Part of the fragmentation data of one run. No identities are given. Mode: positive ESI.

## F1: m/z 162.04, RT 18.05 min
# mz,rel. int.
70.068,2
73.027,100
78.044,8
92.059,3
105.072,5
106.076,2
116.071,53
120.089,7
131.072,21
144.071,14
146.093,11
147.109,3

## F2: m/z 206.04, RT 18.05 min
# mz,rel. int.
56.962,66
73.025,56
124.082,24
131.080,100

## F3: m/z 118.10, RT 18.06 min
# mz,rel. int.
58.065,100
59.073,26
59.930,7
61.929,7
71.934,4
72.933,10
76.933,7

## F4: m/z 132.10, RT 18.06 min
# mz,rel. int.
61.925,10
62.929,100
63.927,4
90.903,23
103.952,22
103.963,4

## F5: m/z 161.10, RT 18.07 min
# mz,rel. int.
65.038,20
67.052,18
77.040,18
91.052,65
93.072,13
95.091,11
103.049,14
105.069,100
117.069,29
119.083,39
131.086,14
133.065,26
133.098,39
146.083,13

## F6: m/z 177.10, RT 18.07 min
# mz,rel. int.
57.935,14
59.929,26
65.037,26
77.040,4
79.057,20
94.898,95
105.076,9
135.115,11
135.925,100
149.024,61
149.133,17
159.077,17
177.098,24

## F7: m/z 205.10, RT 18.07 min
# mz,rel. int.
91.052,10
93.029,41
117.064,34
123.079,100
149.095,13

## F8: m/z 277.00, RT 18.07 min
# mz,rel. int.
79.061,46
135.922,40
165.068,100

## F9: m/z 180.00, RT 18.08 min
# mz,rel. int.
51.941,7
67.055,24
73.031,8
79.051,26
80.053,70
81.064,9
81.074,18
82.072,44
92.057,47
96.086,19
108.088,20
118.071,32
120.093,43
162.142,100

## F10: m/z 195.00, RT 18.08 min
# mz,rel. int.
57.036,6
65.039,17
77.040,53
81.068,11
91.054,6
93.034,14
93.068,6
95.048,81
121.027,73
123.079,19
135.118,8
149.059,34
163.076,24
167.068,100

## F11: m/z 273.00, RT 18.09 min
# mz,rel. int.
81.071,100
97.101,36

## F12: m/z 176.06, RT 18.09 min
# mz,rel. int.
92.058,36
93.903,24
107.070,38
132.041,14
134.105,100
146.093,30

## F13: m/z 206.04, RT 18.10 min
# mz,rel. int.
130.999,100

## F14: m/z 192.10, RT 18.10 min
# mz,rel. int.
130.949,100

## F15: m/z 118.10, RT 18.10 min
# mz,rel. int.
55.936,7
58.065,100
58.911,2
59.073,24
59.931,14
61.927,3
63.928,2
71.928,1
72.937,13
74.055,4
76.932,10

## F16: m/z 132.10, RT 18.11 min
# mz,rel. int.
62.929,100
90.907,9
103.955,12

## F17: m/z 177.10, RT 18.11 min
# mz,rel. int.
59.931,15
91.050,7
91.060,4
94.899,75
98.955,8
135.923,100
149.023,82
159.077,29

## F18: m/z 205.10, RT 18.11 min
# mz,rel. int.
67.054,12
82.984,26
105.068,22
121.023,31
121.099,39
123.077,71
149.023,100

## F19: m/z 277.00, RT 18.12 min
# mz,rel. int.
55.053,33
91.052,85
175.073,20
183.036,100
203.140,42
227.040,45
235.172,91
235.857,45

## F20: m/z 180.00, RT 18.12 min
# mz,rel. int.
55.054,82
79.051,65
82.073,100
96.089,72

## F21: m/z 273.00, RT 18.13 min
# mz,rel. int.
135.115,48
164.876,100
167.071,27

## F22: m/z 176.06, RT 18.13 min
# mz,rel. int.
134.928,100
146.094,26

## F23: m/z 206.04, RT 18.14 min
# mz,rel. int.
73.030,100

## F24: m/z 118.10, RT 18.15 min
# mz,rel. int.
57.938,3
58.065,100
59.073,23
59.929,13
61.927,3
71.931,4
72.938,16
76.933,17
89.936,2

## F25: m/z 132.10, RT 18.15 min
# mz,rel. int.
61.925,8
62.929,100
90.903,28
103.955,45

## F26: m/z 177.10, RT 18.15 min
# mz,rel. int.
59.046,2
59.929,15
65.038,12
77.036,8
91.053,15
94.900,82
98.965,12
100.959,9
128.965,7
135.126,7
135.927,100
149.021,60

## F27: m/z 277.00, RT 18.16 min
# mz,rel. int.
57.068,34
123.118,50
217.864,100

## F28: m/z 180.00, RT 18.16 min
# mz,rel. int.
96.085,35
110.112,100

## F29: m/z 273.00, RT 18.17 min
# mz,rel. int.
119.085,36
120.883,12
135.117,38
228.197,100
254.871,35

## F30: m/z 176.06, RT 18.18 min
# mz,rel. int.
133.102,91
134.931,69
160.111,100

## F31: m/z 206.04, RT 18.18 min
# mz,rel. int.
56.967,22
73.029,50
131.000,100
165.073,19

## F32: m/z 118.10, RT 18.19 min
# mz,rel. int.
55.936,4
57.940,2
58.066,100
59.073,32
59.930,18
61.929,14
71.932,2
72.937,12
76.933,13
89.935,8
91.055,3

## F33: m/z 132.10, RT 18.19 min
# mz,rel. int.
62.929,100
63.928,2
71.930,2
72.933,13
89.908,6
90.902,35
103.956,41
113.960,4

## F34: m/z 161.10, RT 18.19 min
# mz,rel. int.
77.043,92
79.053,29
84.961,51
87.940,41
91.058,100
133.068,70
133.098,38
146.077,80

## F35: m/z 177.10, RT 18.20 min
# mz,rel. int.
57.933,21
65.038,21
91.049,8
94.899,99
115.052,8
121.031,40
135.929,100
149.026,58

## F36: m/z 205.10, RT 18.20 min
# mz,rel. int.
123.079,100
130.998,22

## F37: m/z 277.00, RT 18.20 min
# mz,rel. int.
277.093,41
277.112,100
277.137,56
277.153,8
277.176,22
277.203,69
277.224,5

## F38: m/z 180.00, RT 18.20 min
# mz,rel. int.
73.025,100

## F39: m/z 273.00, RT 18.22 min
# mz,rel. int.
81.068,100
93.070,54
135.076,43

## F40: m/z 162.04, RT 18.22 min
# mz,rel. int.
57.933,4
70.066,13
72.042,7
73.029,100
88.076,6
98.958,8
99.971,2
115.968,2
116.071,65
132.078,9
143.969,2
146.093,18

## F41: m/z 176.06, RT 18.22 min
# mz,rel. int.
160.113,100
161.123,60

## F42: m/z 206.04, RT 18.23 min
# mz,rel. int.
56.964,50
73.026,100
82.978,46
160.098,63

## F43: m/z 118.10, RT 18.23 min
# mz,rel. int.
55.933,5
57.937,2
58.065,100
59.073,35
59.931,19
61.927,8
71.929,5
72.937,10
76.934,18

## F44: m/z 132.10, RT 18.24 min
# mz,rel. int.
61.927,7
62.929,100
62.988,1
90.900,4
90.908,10
102.959,7
103.955,33

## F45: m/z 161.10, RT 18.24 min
# mz,rel. int.
84.956,8
105.072,36
118.045,19
133.066,100
145.067,31
146.080,63
161.102,33

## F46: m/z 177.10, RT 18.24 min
# mz,rel. int.
59.929,17
65.038,25
94.900,100
100.957,5
115.049,22
121.024,15
131.081,26
135.924,82
135.937,10
149.022,90
149.042,16

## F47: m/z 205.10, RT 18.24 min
# mz,rel. int.
121.101,47
123.079,100
149.025,26
149.032,17

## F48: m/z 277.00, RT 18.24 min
# mz,rel. int.
119.052,94
135.922,100
235.169,66

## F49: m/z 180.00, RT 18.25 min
# mz,rel. int.
73.031,35
152.115,100

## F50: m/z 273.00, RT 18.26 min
# mz,rel. int.
95.088,7
116.070,15
119.088,11
228.195,100
254.889,100
255.212,33

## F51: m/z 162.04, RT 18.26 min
# mz,rel. int.
57.933,5
70.062,28
72.045,5
73.028,100
88.075,4
99.980,9
115.961,5
116.071,64
126.969,10
131.071,11
146.098,17

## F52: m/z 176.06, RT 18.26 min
# mz,rel. int.
134.922,100
146.097,89
147.086,75

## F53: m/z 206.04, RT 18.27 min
# mz,rel. int.
73.026,100

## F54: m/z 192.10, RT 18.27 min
# mz,rel. int.
105.069,100

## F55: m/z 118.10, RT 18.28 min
# mz,rel. int.
58.065,100
59.074,42
59.930,11
61.926,12
71.931,6
72.937,15
76.933,17
89.938,7

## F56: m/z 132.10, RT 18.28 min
# mz,rel. int.
55.935,1
61.928,7
62.928,100
72.928,1
90.903,33
102.949,7
103.954,26
104.953,7

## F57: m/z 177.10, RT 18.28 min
# mz,rel. int.
57.932,6
59.927,20
93.069,5
94.891,7
94.900,48
98.965,10
100.956,5
121.026,12
121.044,8
135.930,100
149.021,53

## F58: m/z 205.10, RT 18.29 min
# mz,rel. int.
56.963,26
77.039,30
123.084,57
149.022,100

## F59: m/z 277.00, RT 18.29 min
# mz,rel. int.
119.086,61
177.128,100

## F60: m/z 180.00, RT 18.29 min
# mz,rel. int.
73.030,86
77.043,89
93.069,65
97.937,100
134.096,39

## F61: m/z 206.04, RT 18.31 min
# mz,rel. int.
160.095,100

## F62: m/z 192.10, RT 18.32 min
# mz,rel. int.
105.069,100

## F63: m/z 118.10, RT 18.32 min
# mz,rel. int.
55.936,6
58.065,100
59.072,31
59.930,17
61.926,7
71.931,3
72.938,17
76.933,8
76.941,2
89.939,6
98.956,1

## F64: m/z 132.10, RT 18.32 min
# mz,rel. int.
61.931,4
62.929,100
86.097,3
90.903,17
102.951,2
103.955,47

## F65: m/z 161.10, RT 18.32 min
# mz,rel. int.
72.937,8
105.069,14
131.062,16
133.063,45
145.082,11
146.079,57
161.099,100

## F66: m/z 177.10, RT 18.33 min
# mz,rel. int.
55.937,6
59.929,16
65.037,23
94.900,75
116.061,9
121.021,5
131.079,24
135.926,100
149.023,59
159.076,5
177.102,22

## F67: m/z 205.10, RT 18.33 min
# mz,rel. int.
115.050,19
123.082,100
149.022,47

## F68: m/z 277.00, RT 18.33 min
# mz,rel. int.
93.075,79
107.083,42
121.028,45
121.106,90
149.093,100
241.196,64

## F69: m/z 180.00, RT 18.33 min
# mz,rel. int.
108.083,100

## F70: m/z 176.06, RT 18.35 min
# mz,rel. int.
92.904,60
144.087,100
146.099,50

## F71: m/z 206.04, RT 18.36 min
# mz,rel. int.
206.091,100

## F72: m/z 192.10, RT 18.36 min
# mz,rel. int.
130.970,100

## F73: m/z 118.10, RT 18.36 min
# mz,rel. int.
55.934,1
57.936,4
58.065,100
59.072,24
59.930,12
61.927,11
71.929,5
72.935,12
72.944,2
76.934,12

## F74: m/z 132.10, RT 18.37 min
# mz,rel. int.
56.051,4
61.927,5
62.929,100
71.932,1
72.938,5
73.936,2
86.093,2
89.940,5
90.902,15
102.955,6
103.957,12

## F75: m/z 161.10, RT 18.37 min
# mz,rel. int.
57.932,22
72.937,6
77.035,6
91.055,21
105.067,22
119.086,16
133.067,100
161.098,27

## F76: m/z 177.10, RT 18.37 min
# mz,rel. int.
57.937,22
59.931,10
65.040,7
94.899,64
100.958,8
116.067,13
121.103,18
135.929,83
149.020,100

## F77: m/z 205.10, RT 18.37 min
# mz,rel. int.
59.933,43
123.079,100
149.028,51

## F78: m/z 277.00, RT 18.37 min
# mz,rel. int.
277.098,67
277.117,67
277.152,100
277.189,67
277.216,25

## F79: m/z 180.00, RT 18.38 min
# mz,rel. int.
73.025,82
108.078,100

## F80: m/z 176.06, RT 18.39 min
# mz,rel. int.
92.905,75
93.907,100
134.932,60

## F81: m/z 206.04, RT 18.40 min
# mz,rel. int.
73.030,100

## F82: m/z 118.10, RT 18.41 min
# mz,rel. int.
55.934,10
56.046,3
57.934,7
58.065,100
59.073,36
59.930,10
61.928,5
71.928,10
72.937,20
76.935,22
89.939,10
91.055,4

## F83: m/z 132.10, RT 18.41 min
# mz,rel. int.
57.033,5
61.927,6
62.928,100
71.929,3
71.940,4
72.932,8
90.902,15
103.955,25

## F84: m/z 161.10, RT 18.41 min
# mz,rel. int.
73.931,36
91.051,30
117.066,11
119.086,34
133.058,36
145.077,19
146.080,100

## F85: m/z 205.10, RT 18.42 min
# mz,rel. int.
59.930,11
72.041,25
93.069,14
123.078,81
127.058,49
149.018,53
149.027,18
159.121,18
188.070,100

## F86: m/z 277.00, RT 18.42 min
# mz,rel. int.
235.174,100

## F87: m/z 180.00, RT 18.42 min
# mz,rel. int.
97.938,45
122.100,100

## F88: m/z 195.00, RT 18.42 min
# mz,rel. int.
51.024,1
65.037,14
77.037,42
93.031,8
95.050,80
105.074,5
121.027,77
123.081,36
139.035,12
149.059,26
152.059,6
163.083,15
167.070,100

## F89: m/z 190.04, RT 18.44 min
# mz,rel. int.
160.103,100

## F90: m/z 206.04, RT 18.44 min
# mz,rel. int.
206.159,100

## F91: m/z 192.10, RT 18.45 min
# mz,rel. int.
64.931,100

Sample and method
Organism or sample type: Mus musculus
MS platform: ABI Sciex 5600 TripleTOF
Preparation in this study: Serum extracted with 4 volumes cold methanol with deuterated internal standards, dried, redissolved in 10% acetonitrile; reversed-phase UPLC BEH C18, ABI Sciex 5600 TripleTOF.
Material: serum
Genotype: Ahr knockout (Ahr-/-)
Treatment: none (chow diet)
Sample: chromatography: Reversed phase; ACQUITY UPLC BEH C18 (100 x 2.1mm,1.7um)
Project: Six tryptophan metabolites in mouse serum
